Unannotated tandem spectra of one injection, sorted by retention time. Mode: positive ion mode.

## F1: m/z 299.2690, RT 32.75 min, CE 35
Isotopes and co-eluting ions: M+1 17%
100.062, 100; 150.128, 7; 217.251, 4; 243.132, 6; 253.011, 11; 257.187, 5; 263.170, 5; 271.219, 12; 281.122, 85; 283.054, 52

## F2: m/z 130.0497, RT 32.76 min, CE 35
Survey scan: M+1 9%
74.100, 3; 83.979, 100; 102.000, 3

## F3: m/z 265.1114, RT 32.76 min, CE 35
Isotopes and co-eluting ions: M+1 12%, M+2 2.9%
122.072, 40; 144.027, 17; 149.077, 100; 150.163, 3; 207.204, 4; 219.100, 2; 234.134, 6; 247.150, 11; 248.096, 3

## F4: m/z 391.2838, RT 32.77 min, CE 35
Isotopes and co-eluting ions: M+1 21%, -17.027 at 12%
148.996, 100; 167.054, 21; 245.044, 3; 278.317, 7; 279.080, 40; 299.068, 7; 363.010, 3; 373.242, 24; 374.303, 6; 381.889, 4

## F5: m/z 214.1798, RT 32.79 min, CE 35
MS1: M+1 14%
95.109, 5; 99.057, 3; 137.130, 3; 161.141, 47; 162.127, 5; 173.034, 5; 179.147, 82; 195.061, 12; 197.186, 100; 198.188, 11

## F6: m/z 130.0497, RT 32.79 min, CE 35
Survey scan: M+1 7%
83.980, 100; 101.996, 3

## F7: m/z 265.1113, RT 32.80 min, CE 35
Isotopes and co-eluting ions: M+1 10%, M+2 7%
122.046, 46; 144.052, 20; 149.084, 100; 150.159, 2; 207.141, 4; 219.176, 2; 234.246, 7; 247.147, 10; 248.036, 3

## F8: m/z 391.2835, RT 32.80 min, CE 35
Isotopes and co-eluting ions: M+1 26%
149.054, 100; 166.991, 22; 237.248, 4; 259.119, 4; 260.326, 9; 260.957, 6; 279.144, 32; 298.959, 13; 331.202, 4; 373.092, 29

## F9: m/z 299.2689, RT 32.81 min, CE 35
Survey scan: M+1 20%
100.029, 53; 210.240, 7; 243.225, 7; 253.110, 17; 263.108, 11; 271.145, 18; 281.156, 100; 282.254, 6; 283.040, 71; 290.067, 5

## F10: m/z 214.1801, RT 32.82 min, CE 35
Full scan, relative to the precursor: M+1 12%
81.053, 3; 95.047, 4; 161.171, 41; 162.194, 4; 179.138, 68; 180.116, 8; 195.063, 8; 196.179, 27; 197.149, 100; 198.131, 11

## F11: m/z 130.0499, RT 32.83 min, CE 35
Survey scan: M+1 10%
74.036, 3; 83.963, 100; 101.977, 3

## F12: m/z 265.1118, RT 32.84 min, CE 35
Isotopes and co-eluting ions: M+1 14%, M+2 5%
122.147, 39; 144.069, 17; 149.152, 100; 207.220, 2; 234.228, 6; 247.105, 9; 248.312, 4

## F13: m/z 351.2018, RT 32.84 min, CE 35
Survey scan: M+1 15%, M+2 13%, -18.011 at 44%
147.068, 10; 187.096, 8; 205.073, 13; 225.229, 6; 257.176, 4; 277.227, 6; 305.134, 10; 315.099, 19; 323.374, 5; 333.022, 100

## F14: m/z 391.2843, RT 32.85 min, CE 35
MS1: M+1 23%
149.041, 100; 167.125, 25; 259.956, 6; 260.721, 11; 278.941, 28; 298.994, 8; 345.317, 4; 355.271, 6; 373.184, 21; 382.157, 7

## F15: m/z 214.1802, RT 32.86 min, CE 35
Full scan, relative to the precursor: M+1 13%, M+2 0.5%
95.074, 4; 133.157, 3; 161.168, 44; 173.005, 3; 179.124, 77; 180.201, 10; 195.163, 7; 196.144, 27; 197.140, 100; 198.236, 11

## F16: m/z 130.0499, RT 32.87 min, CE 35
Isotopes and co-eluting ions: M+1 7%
83.987, 100; 102.042, 3

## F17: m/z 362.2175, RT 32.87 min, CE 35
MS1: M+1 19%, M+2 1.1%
230.129, 2; 238.041, 11; 256.221, 8; 272.136, 100; 306.013, 78

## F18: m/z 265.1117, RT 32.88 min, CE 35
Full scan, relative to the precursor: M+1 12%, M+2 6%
122.077, 35; 144.047, 18; 149.083, 100; 150.080, 3; 207.121, 3; 234.180, 6; 247.181, 9; 248.251, 2

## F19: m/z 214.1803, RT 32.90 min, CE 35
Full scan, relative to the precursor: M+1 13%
99.039, 3; 133.157, 3; 137.147, 3; 161.163, 45; 179.151, 72; 180.206, 9; 195.083, 7; 196.242, 29; 197.142, 100; 198.143, 11

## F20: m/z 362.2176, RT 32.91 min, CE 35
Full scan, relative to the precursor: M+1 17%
230.088, 2; 238.095, 10; 256.173, 9; 272.194, 100; 306.033, 83

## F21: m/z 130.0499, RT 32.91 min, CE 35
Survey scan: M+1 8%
84.015, 100; 102.069, 2

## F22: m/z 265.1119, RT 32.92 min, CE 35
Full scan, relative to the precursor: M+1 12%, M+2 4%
122.066, 35; 144.077, 17; 149.104, 100; 150.143, 2; 207.088, 2; 234.168, 8; 247.228, 11; 248.292, 3

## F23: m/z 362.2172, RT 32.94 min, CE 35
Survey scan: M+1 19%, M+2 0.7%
230.090, 2; 238.208, 10; 256.107, 9; 272.155, 100; 273.291, 3; 306.007, 83; 307.063, 2; 343.171, 3

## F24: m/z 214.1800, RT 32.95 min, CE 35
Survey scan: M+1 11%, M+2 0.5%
95.106, 4; 97.103, 3; 99.091, 3; 133.114, 3; 137.145, 4; 161.134, 46; 179.205, 86; 197.127, 100

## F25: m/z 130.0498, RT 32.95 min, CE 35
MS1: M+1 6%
84.014, 100; 102.068, 3

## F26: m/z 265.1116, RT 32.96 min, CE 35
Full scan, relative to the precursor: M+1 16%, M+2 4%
122.062, 41; 144.121, 21; 149.160, 100; 150.125, 2; 205.176, 3; 223.177, 2; 234.212, 7; 247.180, 17; 248.091, 2

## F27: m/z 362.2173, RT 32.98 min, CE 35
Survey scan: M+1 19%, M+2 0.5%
230.163, 3; 238.112, 8; 256.167, 9; 272.170, 100; 273.229, 5; 306.078, 83; 307.102, 3; 343.190, 3

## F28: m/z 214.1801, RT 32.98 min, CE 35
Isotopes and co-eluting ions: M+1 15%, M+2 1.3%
99.126, 2; 119.060, 2; 137.183, 2; 161.159, 38; 179.145, 73; 196.180, 34; 197.112, 100

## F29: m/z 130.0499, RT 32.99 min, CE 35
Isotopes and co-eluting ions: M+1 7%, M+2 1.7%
83.991, 100; 102.015, 3; 112.070, 2

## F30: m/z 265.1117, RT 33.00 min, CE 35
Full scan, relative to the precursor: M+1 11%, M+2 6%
122.078, 39; 144.111, 18; 149.085, 100; 150.103, 3; 205.161, 6; 207.088, 3; 229.150, 3; 234.108, 7; 247.198, 23; 248.202, 3

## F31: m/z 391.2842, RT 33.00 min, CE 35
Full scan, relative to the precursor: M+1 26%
148.992, 100; 167.066, 23; 279.029, 36; 299.076, 5; 332.227, 3; 345.189, 3; 347.261, 3; 355.225, 4; 373.172, 22; 374.226, 3

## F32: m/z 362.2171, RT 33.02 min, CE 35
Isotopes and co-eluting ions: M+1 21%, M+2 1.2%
230.151, 2; 238.119, 10; 256.075, 10; 272.121, 100; 273.159, 5; 306.059, 84; 306.970, 4; 343.230, 3; 344.150, 2; 345.122, 2

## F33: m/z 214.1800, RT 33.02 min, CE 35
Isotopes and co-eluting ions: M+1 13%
80.963, 2; 95.127, 4; 99.116, 3; 133.163, 3; 137.085, 3; 161.090, 38; 179.160, 67; 196.155, 31; 197.091, 100

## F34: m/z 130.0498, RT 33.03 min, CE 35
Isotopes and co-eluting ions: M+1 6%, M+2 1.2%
84.001, 100; 102.074, 3

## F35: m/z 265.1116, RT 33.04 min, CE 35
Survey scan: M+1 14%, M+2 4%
122.049, 40; 144.083, 17; 149.098, 100; 150.158, 3; 207.192, 3; 209.266, 5; 219.257, 2; 234.149, 8; 247.160, 32; 248.152, 4

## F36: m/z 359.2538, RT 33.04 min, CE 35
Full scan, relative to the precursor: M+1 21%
125.078, 24; 142.172, 25; 155.012, 62; 170.099, 43; 171.085, 51; 172.142, 100; 188.161, 89; 244.134, 24; 341.262, 84; 341.960, 23

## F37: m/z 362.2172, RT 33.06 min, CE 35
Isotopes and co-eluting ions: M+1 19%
230.223, 2; 238.064, 10; 256.144, 11; 272.197, 100; 273.298, 5; 305.998, 76; 307.134, 5; 343.029, 6; 344.135, 4; 345.190, 4

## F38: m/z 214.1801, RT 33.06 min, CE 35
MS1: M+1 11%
81.077, 2; 95.105, 5; 97.096, 3; 99.042, 4; 133.171, 2; 137.163, 3; 161.078, 42; 197.139, 100

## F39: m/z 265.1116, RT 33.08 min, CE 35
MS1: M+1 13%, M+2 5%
122.098, 40; 144.100, 21; 149.062, 100; 150.109, 2; 205.258, 11; 207.079, 4; 209.234, 2; 234.163, 6; 247.183, 32; 248.173, 3

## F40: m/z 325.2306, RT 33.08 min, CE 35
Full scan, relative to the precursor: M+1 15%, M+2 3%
114.103, 56; 210.191, 5; 225.251, 91; 243.197, 100; 266.229, 9; 267.023, 4; 279.128, 4; 280.313, 12; 289.246, 2; 307.173, 25

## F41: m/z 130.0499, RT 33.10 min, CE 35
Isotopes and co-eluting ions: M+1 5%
83.943, 100; 85.011, 18; 98.965, 2; 102.139, 3; 110.078, 7; 111.072, 5; 112.098, 3; 113.124, 3; 119.031, 2

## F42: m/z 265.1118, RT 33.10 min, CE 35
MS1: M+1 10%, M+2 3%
122.044, 43; 144.077, 19; 149.083, 100; 205.133, 8; 207.247, 3; 209.258, 5; 223.179, 3; 234.273, 6; 247.181, 26; 247.999, 3

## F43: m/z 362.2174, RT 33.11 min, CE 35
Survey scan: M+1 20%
230.046, 2; 238.138, 11; 256.054, 8; 272.079, 100; 306.114, 70; 344.114, 6

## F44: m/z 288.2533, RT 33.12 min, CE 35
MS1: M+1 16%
88.033, 24; 106.138, 6; 227.256, 100; 270.235, 3

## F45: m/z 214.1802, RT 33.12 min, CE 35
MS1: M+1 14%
81.066, 3; 95.115, 3; 119.159, 3; 133.174, 2; 161.121, 41; 168.127, 3; 179.132, 79; 186.209, 2; 196.152, 45; 197.095, 100

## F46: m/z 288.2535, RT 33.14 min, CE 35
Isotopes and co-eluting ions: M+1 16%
88.120, 26; 106.036, 8; 227.268, 100; 228.285, 15; 269.185, 6; 270.261, 3; 271.106, 3

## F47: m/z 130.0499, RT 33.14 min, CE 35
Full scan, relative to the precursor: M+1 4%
84.013, 100; 101.955, 3

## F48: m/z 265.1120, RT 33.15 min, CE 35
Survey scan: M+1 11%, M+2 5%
122.050, 40; 144.069, 17; 149.099, 100; 207.050, 3; 209.106, 3; 223.136, 3; 234.142, 7; 247.124, 16; 248.170, 4

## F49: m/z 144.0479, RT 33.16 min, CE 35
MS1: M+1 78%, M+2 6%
88.030, 3; 98.019, 29; 99.988, 4; 102.119, 7; 103.041, 3; 114.047, 9; 116.111, 14; 125.996, 100; 127.165, 5; 129.115, 3

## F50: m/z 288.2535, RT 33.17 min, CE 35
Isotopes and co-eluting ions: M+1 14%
88.051, 26; 106.111, 6; 227.229, 100; 228.225, 15; 269.189, 4; 270.308, 2; 271.120, 2

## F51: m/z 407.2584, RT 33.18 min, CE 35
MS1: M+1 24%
199.196, 54; 207.217, 39; 209.202, 51; 221.220, 59; 227.238, 29; 286.244, 73; 287.226, 53; 315.230, 46; 351.313, 41; 389.236, 100

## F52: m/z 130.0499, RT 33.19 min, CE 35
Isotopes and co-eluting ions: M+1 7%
84.009, 100; 102.069, 3

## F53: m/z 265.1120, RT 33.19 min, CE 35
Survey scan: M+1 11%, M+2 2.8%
122.021, 38; 144.088, 17; 149.047, 100; 150.108, 3; 205.222, 3; 207.207, 3; 234.059, 8; 237.094, 2; 247.124, 13; 248.107, 4

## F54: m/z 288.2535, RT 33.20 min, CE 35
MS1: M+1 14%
88.013, 25; 106.027, 6; 171.111, 6; 227.213, 18; 228.280, 100; 229.180, 5; 231.201, 4; 247.190, 3; 253.190, 2; 271.149, 21

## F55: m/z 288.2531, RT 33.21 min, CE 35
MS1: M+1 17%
88.030, 23; 106.092, 8; 227.249, 100; 228.257, 13; 231.166, 2; 269.244, 8; 270.284, 5; 271.227, 4

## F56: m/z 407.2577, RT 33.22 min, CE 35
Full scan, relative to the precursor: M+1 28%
199.155, 36; 209.226, 34; 221.156, 53; 227.274, 27; 286.247, 60; 287.321, 45; 315.278, 39; 333.257, 29; 351.232, 36; 389.264, 100

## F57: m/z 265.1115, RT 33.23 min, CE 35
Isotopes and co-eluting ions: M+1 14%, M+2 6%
122.074, 41; 143.995, 19; 149.087, 100; 150.082, 4; 205.194, 3; 207.125, 3; 234.155, 6; 247.184, 14; 248.082, 4

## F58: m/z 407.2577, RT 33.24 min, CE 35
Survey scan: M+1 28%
210.167, 19; 222.175, 18; 286.288, 20; 287.222, 27; 288.298, 18; 316.227, 17; 334.287, 17; 352.274, 25; 372.341, 16; 390.269, 100

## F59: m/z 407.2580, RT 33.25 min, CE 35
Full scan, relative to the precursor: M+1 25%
157.075, 23; 199.159, 35; 209.168, 29; 221.162, 44; 263.288, 28; 286.186, 52; 287.266, 51; 315.141, 35; 389.282, 100; 390.314, 38

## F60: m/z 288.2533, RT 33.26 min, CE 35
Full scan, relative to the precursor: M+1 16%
88.049, 22; 227.232, 100; 242.162, 2; 243.064, 2; 270.233, 10; 271.214, 4

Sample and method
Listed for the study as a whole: Physcomitrium patens, blank sample
Mass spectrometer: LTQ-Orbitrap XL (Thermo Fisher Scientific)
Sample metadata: tissue: gametophore; organism: Physcomitrium patens; treatment: 34S treatment; strain: Gransden
Dataset: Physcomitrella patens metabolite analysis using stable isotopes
